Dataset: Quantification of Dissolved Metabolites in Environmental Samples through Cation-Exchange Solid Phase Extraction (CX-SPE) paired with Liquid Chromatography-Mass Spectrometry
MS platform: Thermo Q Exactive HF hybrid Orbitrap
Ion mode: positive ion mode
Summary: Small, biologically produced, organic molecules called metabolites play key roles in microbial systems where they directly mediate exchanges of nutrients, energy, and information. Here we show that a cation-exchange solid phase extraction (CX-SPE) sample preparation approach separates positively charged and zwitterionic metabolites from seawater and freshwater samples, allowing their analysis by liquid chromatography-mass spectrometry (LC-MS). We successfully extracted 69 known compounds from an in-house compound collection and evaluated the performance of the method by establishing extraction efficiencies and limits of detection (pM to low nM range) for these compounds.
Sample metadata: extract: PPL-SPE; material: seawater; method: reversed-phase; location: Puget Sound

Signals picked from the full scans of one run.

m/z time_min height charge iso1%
198.046 7.72 6.2e4 - -
252.046 7.72 6.1e4 - -
361.116 7.72 3.7e5 2 38
294.000 7.72 3.3e5 - -
542.123 7.72 3.1e5 1 28
276.086 7.72 3.0e5 2 26
340.602 7.72 2.2e5 2 24
277.098 7.72 2.1e5 - -
209.074 7.72 1.4e5 - -
195.050 7.72 1.4e5 2 40
199.054 7.72 1.4e5 - -
180.544 7.72 1.2e5 - -
501.096 7.72 1.1e5 - -
254.574 7.72 1.1e5 - -
303.076 7.72 1.1e5 - -
714.178 7.72 9.4e4 - -
255.011 7.72 9.1e4 - -
450.083 7.72 9.0e4 - -
324.033 7.72 9.0e4 - -
354.089 7.72 8.7e4 - -
362.114 7.72 8.6e4 - -
182.027 7.72 8.5e4 - -
286.073 7.72 8.3e4 - -
343.091 7.72 8.2e4 - -
323.091 7.72 7.9e4 - -
197.565 7.72 7.3e4 - -
262.050 7.73 3.6e5 1 11
262.582 7.73 3.6e5 2 26
209.573 7.73 3.2e5 - -
352.129 7.73 2.9e5 2 57
181.072 7.73 2.7e5 - -
237.001 7.73 1.8e5 - -
180.575 7.73 1.8e5 2 22
200.045 7.73 1.4e5 2 39
315.096 7.73 1.3e5 - -
318.556 7.73 1.1e5 - -
364.118 7.73 1.0e5 - -
201.043 7.73 9.4e4 - -
353.127 7.73 9.2e4 - -
314.090 7.73 8.3e4 - -
386.999 7.73 7.3e4 - -
331.037 7.73 7.0e4 - -
192.057 7.73 6.3e4 - -
266.603 7.73 2.5e5 2 23
200.586 7.73 1.7e5 - -
253.041 7.73 9.8e4 - -
384.040 7.73 7.9e4 - -
183.989 7.73 6.6e4 - -
189.562 7.74 1.9e5 - -
190.560 7.74 9.6e4 - -
232.528 7.74 7.4e4 - -
197.048 7.74 1.0e5 - -
181.122 7.74 6.3e4 - -
269.201 7.75 2.8e5 1 16
350.175 7.75 1.1e5 - -
295.227 7.75 9.5e4 - -
348.275 7.76 1.4e5 1 30
315.150 7.79 1.0e5 - -
94.546 7.80 1.0e5 - -
277.018 7.80 2.0e5 - -
183.565 7.80 6.0e4 - -
332.207 7.81 4.9e5 1 16
287.149 7.81 1.7e5 1 16
171.138 7.81 9.3e4 - -
124.041 7.82 1.4e5 - -
278.011 7.82 1.3e5 1 19
153.128 7.82 8.3e4 - -
268.064 7.83 1.0e5 - -
167.107 7.83 6.9e4 - -
233.175 7.84 7.7e4 - -
225.091 7.86 1.7e5 1 16
209.077 7.86 1.6e5 - -
102.092 7.87 1.8e5 - -
240.121 7.87 6.6e4 - -
262.238 7.88 7.8e4 - -
156.991 7.88 1.3e5 - -
265.104 7.88 8.4e4 - -
300.217 7.89 2.3e5 1 16
195.138 7.89 1.0e5 - -
208.597 7.90 1.4e5 2 28
277.141 7.90 6.6e4 - -
272.186 7.91 3.7e5 1 15
111.021 7.91 3.3e5 - -
364.191 7.91 9.6e4 1 37
159.117 7.91 6.1e4 - -
348.202 7.93 6.1e4 - -
289.249 7.95 1.7e5 - -
266.173 7.95 1.4e5 - -
311.186 7.96 8.7e4 - -
94.546 7.96 1.2e5 - -
306.026 7.96 1.0e5 - -
384.181 7.96 8.8e4 - -
111.541 7.97 2.2e5 - -
331.133 7.97 1.3e5 - -
260.222 7.97 7.5e4 - -
247.166 7.98 2.0e5 1 15
269.147 7.98 1.9e5 - -
225.112 7.98 1.2e5 - -
292.223 7.98 1.1e5 - -
243.159 7.98 8.0e4 - -
